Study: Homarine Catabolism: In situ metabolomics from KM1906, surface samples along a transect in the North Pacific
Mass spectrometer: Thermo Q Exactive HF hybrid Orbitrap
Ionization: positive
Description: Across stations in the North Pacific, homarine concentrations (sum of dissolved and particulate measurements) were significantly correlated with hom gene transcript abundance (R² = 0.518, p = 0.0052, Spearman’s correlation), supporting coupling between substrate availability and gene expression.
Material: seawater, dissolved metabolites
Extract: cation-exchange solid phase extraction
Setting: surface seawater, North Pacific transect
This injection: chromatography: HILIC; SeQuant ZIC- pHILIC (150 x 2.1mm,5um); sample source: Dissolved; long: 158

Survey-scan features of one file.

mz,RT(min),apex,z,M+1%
105.070,16.35,2.1e4,-,-
86.097,16.35,2.0e4,-,-
404.859,16.35,1.7e4,-,-
210.196,16.35,1.6e4,-,-
626.846,16.35,1.5e4,-,-
150.128,16.35,1.5e4,-,-
136.076,16.36,2.4e4,-,-
499.894,16.36,2.1e4,-,-
98.061,16.36,2.1e4,-,-
150.091,16.38,1.7e4,-,-
547.872,16.38,1.5e4,-,-
476.891,16.39,2.2e4,-,-
157.122,16.39,1.7e4,-,-
124.097,16.39,1.6e4,-,-
97.051,16.41,2.7e4,-,-
521.876,16.41,2.2e4,-,-
100.051,16.41,1.5e4,-,-
61.049,16.41,1.5e4,-,-
395.920,16.42,5.5e4,-,-
451.928,16.42,1.6e4,-,-
123.081,16.42,1.5e4,-,-
390.964,16.44,5.0e4,-,-
266.915,16.44,2.3e4,-,-
595.882,16.44,1.6e4,-,-
183.138,16.44,1.5e4,-,-
108.056,16.44,1.5e4,-,-
162.907,16.45,2.1e4,-,-
244.933,16.52,4.7e4,-,-
504.862,16.52,3.0e4,-,-
443.899,16.52,2.0e4,-,-
206.140,16.52,1.8e4,-,-
416.862,16.52,1.7e4,-,-
172.097,16.55,1.7e4,-,-
166.065,16.55,1.5e4,-,-
456.883,16.56,3.2e4,-,-
195.122,16.56,1.8e4,-,-
660.816,16.56,1.6e4,-,-
577.871,16.58,2.0e4,-,-
121.101,16.58,1.7e4,-,-
375.938,16.58,1.5e4,-,-
404.859,16.60,1.5e4,-,-
482.837,16.61,1.9e4,-,-
135.067,16.61,1.8e4,-,-
477.869,16.63,1.6e4,-,-
503.865,16.63,1.5e4,-,-
338.870,16.63,1.5e4,-,-
158.118,16.63,1.5e4,-,-
215.164,16.63,1.4e4,-,-
398.913,16.64,3.0e4,-,-
625.850,16.64,1.6e4,-,-
384.403,16.66,1.8e4,-,-
133.101,16.66,1.6e4,-,-
249.185,16.66,1.6e4,-,-
125.108,16.66,1.5e4,-,-
261.143,16.67,1.8e4,-,-
521.876,16.69,1.9e4,-,-
124.041,16.69,1.7e4,-,-
471.936,16.69,1.7e4,-,-
208.155,16.69,1.6e4,-,-
231.159,16.69,1.5e4,-,-
214.905,16.72,1.7e4,-,-
626.846,16.72,1.5e4,-,-
599.853,16.72,1.5e4,-,-
247.091,16.74,1.4e4,-,-
704.824,16.75,1.6e4,-,-
136.112,16.77,1.5e4,-,-
364.867,16.78,1.6e4,-,-
399.891,16.81,6.3e4,-,-
312.987,16.83,1.6e4,-,-
123.081,16.86,1.6e4,-,-
379.902,16.88,1.5e4,-,-
522.872,16.89,3.3e4,-,-
77.039,16.96,3.7e4,-,-
582.839,16.96,2.9e4,-,-
127.112,16.97,1.7e4,-,-
124.040,16.99,1.6e4,-,-
604.821,16.99,1.5e4,-,-
457.880,17.02,3.0e4,-,-
477.869,17.02,1.9e4,-,-
113.046,17.03,3.0e4,-,-
107.061,17.03,1.9e4,-,-
383.877,17.03,1.8e4,-,-
135.067,17.03,1.6e4,-,-
85.051,17.05,3.7e4,-,-
207.018,17.05,1.8e4,-,-
159.149,17.05,1.8e4,-,-
242.907,17.05,1.6e4,-,-
86.097,17.05,1.5e4,-,-
344.892,17.07,2.5e4,-,-
173.081,17.07,1.6e4,-,-
174.113,17.07,1.5e4,-,-
97.051,17.08,2.2e4,-,-
89.060,17.08,1.8e4,-,-
304.900,17.10,3.7e4,-,-
103.087,17.11,2.8e4,-,-
159.022,17.11,2.1e4,-,-
182.027,17.11,1.6e4,-,-
84.045,17.11,1.5e4,-,-
261.121,17.13,1.6e4,-,-
72.045,17.13,1.6e4,-,-
121.076,17.13,1.5e4,-,-
166.065,17.13,1.5e4,-,-
241.003,17.14,1.6e4,-,-
314.147,17.14,1.5e4,-,-
83.086,17.14,1.5e4,-,-
123.067,17.16,3.1e4,-,-
468.942,17.16,2.0e4,-,-
381.881,17.16,1.9e4,-,-
142.948,17.17,5.4e4,-,-
422.870,17.17,4.6e4,-,-
106.972,17.17,2.0e4,-,-
404.859,17.17,1.8e4,-,-
70.041,17.17,1.6e4,-,-
126.091,17.17,1.6e4,-,-
581.842,17.19,2.0e4,-,-
323.910,17.19,1.9e4,-,-
240.142,17.19,1.9e4,-,-
340.268,17.19,1.7e4,-,-
304.176,17.19,1.6e4,-,-
320.969,17.21,1.5e4,-,-
128.082,17.21,1.5e4,-,-
75.094,17.22,1.5e4,-,-
423.869,17.22,1.5e4,-,-
506.854,17.24,1.9e4,-,-
209.154,17.24,1.8e4,-,-
333.056,17.24,1.6e4,-,-
206.140,17.25,1.6e4,-,-
170.154,17.25,1.5e4,-,-
101.035,17.27,1.8e4,-,-
402.885,17.30,3.7e4,-,-
211.169,17.31,1.7e4,-,-
218.936,17.33,4.8e4,-,-
502.882,17.33,2.8e4,-,-
277.098,17.33,1.7e4,-,-
124.041,17.33,1.7e4,-,-
229.199,17.36,1.6e4,-,-
280.900,17.36,1.5e4,-,-
334.090,17.36,1.5e4,-,-
300.885,17.38,3.3e4,-,-
421.873,17.38,1.5e4,-,-
129.957,17.38,1.5e4,-,-
144.928,17.39,7.6e4,-,-
195.122,17.39,1.8e4,-,-
506.853,17.39,1.7e4,-,-
214.984,17.39,1.5e4,-,-
124.041,17.44,1.9e4,-,-
138.091,17.44,1.8e4,-,-
360.181,17.44,1.5e4,-,-
133.101,17.46,1.5e4,-,-
220.925,17.47,3.7e4,-,-
186.944,17.49,2.3e4,-,-
480.861,17.50,1.5e4,-,-
452.881,17.52,1.9e4,-,-
294.973,17.52,1.5e4,-,-
168.946,17.53,7.3e4,-,-
240.918,17.53,3.0e4,-,-
275.928,17.53,2.0e4,-,-
186.953,17.53,1.9e4,-,-
447.347,17.53,1.5e4,-,-
374.904,17.53,1.5e4,-,-
479.863,17.55,2.5e4,-,-
120.972,17.55,2.2e4,-,-
315.921,17.55,1.6e4,-,-
129.066,17.55,1.6e4,-,-
234.918,17.57,5.6e4,-,-
208.934,17.57,2.0e4,-,-
335.978,17.57,1.7e4,-,-
179.064,17.57,1.7e4,-,-
81.070,17.57,1.5e4,-,-
274.910,17.57,1.5e4,-,-
107.967,17.57,1.5e4,-,-
203.956,17.58,6.4e4,-,-
70.041,17.58,2.0e4,-,-
338.870,17.58,1.7e4,-,-
660.817,17.58,1.6e4,-,-
105.070,17.58,1.5e4,-,-
202.922,17.60,7.7e4,-,-
122.007,17.60,3.1e4,-,-
375.938,17.60,1.9e4,-,-
164.930,17.61,3.8e4,-,-
78.956,17.61,2.9e4,-,-
268.893,17.61,2.8e4,-,-
140.959,17.63,4.0e4,-,-
351.937,17.63,1.6e4,-,-
210.196,17.63,1.5e4,-,-
135.067,17.64,1.5e4,-,-
157.086,17.69,1.7e4,-,-
172.097,17.71,1.5e4,-,-
544.799,17.72,1.9e4,-,-
322.826,17.74,2.5e4,-,-
216.159,17.74,1.5e4,-,-
362.848,17.75,8.0e4,-,-
662.769,17.75,2.3e4,-,-
590.715,17.75,2.2e4,-,-
462.147,17.75,2.0e4,-,-
133.101,17.75,1.9e4,-,-
490.893,17.75,1.6e4,-,-
77.039,17.77,4.5e4,-,-
597.791,17.77,4.4e4,-,-
166.050,17.77,2.2e4,-,-
366.911,17.77,2.1e4,-,-
522.817,17.77,2.1e4,-,-
303.903,17.77,1.9e4,-,-
484.832,17.77,1.6e4,-,-
319.880,17.78,3.5e4,-,-
144.081,17.78,1.5e4,-,-
298.959,17.80,3.4e4,-,-
569.828,17.80,3.3e4,-,-
759.713,17.80,2.6e4,-,-
344.929,17.80,2.5e4,-,-
516.863,17.80,2.5e4,-,-
517.862,17.80,2.3e4,-,-
67.042,17.80,2.1e4,-,-
93.045,17.80,1.7e4,-,-
495.849,17.80,1.7e4,-,-
142.086,17.80,1.5e4,-,-
125.108,17.80,1.5e4,-,-
776.740,17.81,8.6e4,-,-
502.787,17.81,8.3e4,-,-
278.862,17.81,7.1e4,-,-
771.785,17.81,5.5e4,-,-
568.734,17.81,5.2e4,-,-
798.721,17.81,4.8e4,-,-
793.766,17.81,4.7e4,-,-
781.695,17.81,4.6e4,-,-
592.836,17.81,4.5e4,-,-
341.862,17.81,4.1e4,-,-
542.890,17.81,3.8e4,-,-
547.845,17.81,3.7e4,-,-
264.893,17.81,3.7e4,-,-
788.811,17.81,3.7e4,-,-
286.874,17.81,2.7e4,-,-
521.819,17.81,2.6e4,-,-
557.761,17.81,2.3e4,-,-
227.265,17.81,2.2e4,-,-
200.201,17.81,1.9e4,-,-
540.741,17.81,1.7e4,-,-
119.086,17.81,1.6e4,-,-
276.964,17.81,1.6e4,-,-
536.841,17.83,8.7e4,-,-
285.964,17.83,7.1e4,-,-
754.757,17.83,4.5e4,-,-
602.747,17.83,3.7e4,-,-
535.781,17.83,2.8e4,-,-
363.844,17.83,2.5e4,-,-
480.818,17.83,2.0e4,-,-
423.915,17.83,1.9e4,-,-
241.003,17.83,1.9e4,-,-
808.632,17.83,1.8e4,-,-
539.843,17.83,1.6e4,-,-
302.991,17.83,1.6e4,-,-
151.097,17.83,1.6e4,-,-
261.143,17.84,2.3e4,-,-
352.937,17.84,2.2e4,-,-
574.825,17.84,2.0e4,-,-
178.123,17.84,1.8e4,-,-
165.091,17.84,1.8e4,-,-
337.890,17.84,1.7e4,-,-
213.279,17.84,1.7e4,-,-
232.114,17.84,1.7e4,-,-
195.138,17.84,1.6e4,-,-
579.780,17.84,1.5e4,-,-
300.844,17.86,5.9e4,-,-
77.039,17.86,4.8e4,-,-
258.930,17.86,2.4e4,-,-
562.718,17.86,2.3e4,-,-
382.889,17.88,5.7e4,-,-
803.676,17.88,2.2e4,-,-
576.805,17.88,2.1e4,-,-
603.743,17.88,1.9e4,-,-
249.185,17.88,1.8e4,-,-
197.154,17.88,1.7e4,-,-
786.651,17.88,1.6e4,-,-
347.879,17.89,8.2e4,-,-
624.728,17.89,3.0e4,-,-
357.892,17.89,2.8e4,-,-
581.761,17.89,2.4e4,-,-
544.799,17.89,2.1e4,-,-
439.884,17.89,1.9e4,-,-
113.096,17.89,1.4e4,-,-
195.088,17.91,2.0e4,-,-
159.149,17.91,1.5e4,-,-
328.834,17.92,6.1e4,-,-
640.787,17.92,3.3e4,-,-
520.355,17.92,2.5e4,-,-
381.854,17.92,2.2e4,-,-
359.872,17.92,1.7e4,-,-
325.885,17.92,1.6e4,-,-
214.180,17.92,1.5e4,-,-
369.861,17.94,2.4e4,-,-
384.830,17.94,2.4e4,-,-
562.809,17.94,2.4e4,-,-
584.792,17.94,2.1e4,-,-
404.871,17.94,1.5e4,-,-
81.070,18.01,1.6e4,-,-
566.780,18.01,1.5e4,-,-
390.964,18.03,2.4e4,-,-
356.280,18.03,1.6e4,-,-
136.112,18.03,1.6e4,-,-
582.839,18.05,1.8e4,-,-
135.067,18.05,1.8e4,-,-
384.403,18.06,1.8e4,-,-
97.051,18.06,1.8e4,-,-
208.127,18.06,1.6e4,-,-
108.045,18.06,1.5e4,-,-
518.901,18.08,1.5e4,-,-
209.153,18.08,1.5e4,-,-
456.883,18.09,2.1e4,-,-
166.064,18.09,2.0e4,-,-
469.938,18.11,3.9e4,-,-
84.045,18.11,1.6e4,-,-
159.022,18.12,1.6e4,-,-
216.159,18.14,1.8e4,-,-
86.097,18.14,1.7e4,-,-
197.154,18.14,1.6e4,-,-
600.850,18.14,1.4e4,-,-
207.018,18.16,1.7e4,-,-
150.091,18.16,1.5e4,-,-
360.181,18.16,1.4e4,-,-
476.891,18.17,1.8e4,-,-
158.096,18.17,1.5e4,-,-
117.103,18.19,1.9e4,-,-
215.164,18.19,1.7e4,-,-
210.196,18.20,1.7e4,-,-
214.984,18.20,1.6e4,-,-
265.177,18.22,2.1e4,-,-
374.904,18.22,1.7e4,-,-
504.862,18.22,1.6e4,-,-
416.861,18.22,1.5e4,-,-
192.138,18.22,1.5e4,-,-
416.373,18.23,1.6e4,-,-
333.056,18.25,1.5e4,-,-
144.081,18.25,1.5e4,-,-
442.814,18.28,2.1e4,-,-
386.819,18.31,7.8e4,-,-
387.912,18.31,2.5e4,-,-
464.796,18.31,1.6e4,-,-
179.064,18.31,1.5e4,-,-
166.050,18.31,1.5e4,-,-
447.347,18.33,1.8e4,-,-
420.832,18.33,1.6e4,-,-
172.133,18.33,1.5e4,-,-
359.881,18.34,7.4e4,-,-
408.800,18.34,2.8e4,-,-
462.854,18.34,1.8e4,-,-
600.850,18.34,1.7e4,-,-
197.017,18.36,1.8e4,-,-
113.096,18.39,1.6e4,-,-
156.077,18.39,1.6e4,-,-
212.212,18.44,1.7e4,-,-
195.138,18.44,1.6e4,-,-
397.916,18.45,4.2e4,-,-
392.960,18.45,2.6e4,-,-
518.902,18.45,1.6e4,-,-
435.951,18.45,1.5e4,-,-
395.920,18.47,4.3e4,-,-
230.175,18.47,2.1e4,-,-
300.928,18.47,2.0e4,-,-
294.973,18.47,1.9e4,-,-
398.913,18.48,2.6e4,-,-
500.890,18.48,1.7e4,-,-
384.403,18.48,1.6e4,-,-
304.900,18.50,3.5e4,-,-
552.871,18.50,2.0e4,-,-
582.839,18.50,1.8e4,-,-
135.117,18.50,1.7e4,-,-
216.160,18.50,1.5e4,-,-
209.154,18.50,1.5e4,-,-
139.988,18.51,2.8e4,-,-
522.872,18.51,2.3e4,-,-
475.894,18.51,2.3e4,-,-
124.041,18.53,2.0e4,-,-
357.973,18.53,1.6e4,-,-
100.051,18.53,1.5e4,-,-
193.002,18.55,2.1e4,-,-
474.894,18.56,6.5e4,-,-
335.978,18.56,1.8e4,-,-
304.937,18.56,1.5e4,-,-
214.984,18.58,1.8e4,-,-
360.181,18.58,1.5e4,-,-
77.039,18.59,4.4e4,-,-
440.906,18.61,2.0e4,-,-
289.248,18.61,1.5e4,-,-
447.347,18.61,1.5e4,-,-
473.897,18.62,2.2e4,-,-
153.127,18.62,1.9e4,-,-
197.154,18.62,1.9e4,-,-
172.116,18.64,1.7e4,-,-
266.915,18.64,1.7e4,-,-
125.060,18.64,1.5e4,-,-
104.107,18.67,1.6e4,-,-
444.895,18.69,1.5e4,-,-
307.946,18.70,1.6e4,-,-
164.971,18.72,1.5e4,-,-
596.879,18.73,1.8e4,-,-
173.081,18.73,1.6e4,-,-
159.149,18.75,1.6e4,-,-
151.097,18.79,1.9e4,-,-
230.085,18.81,7.2e4,-,-
336.326,18.81,4.9e4,-,-
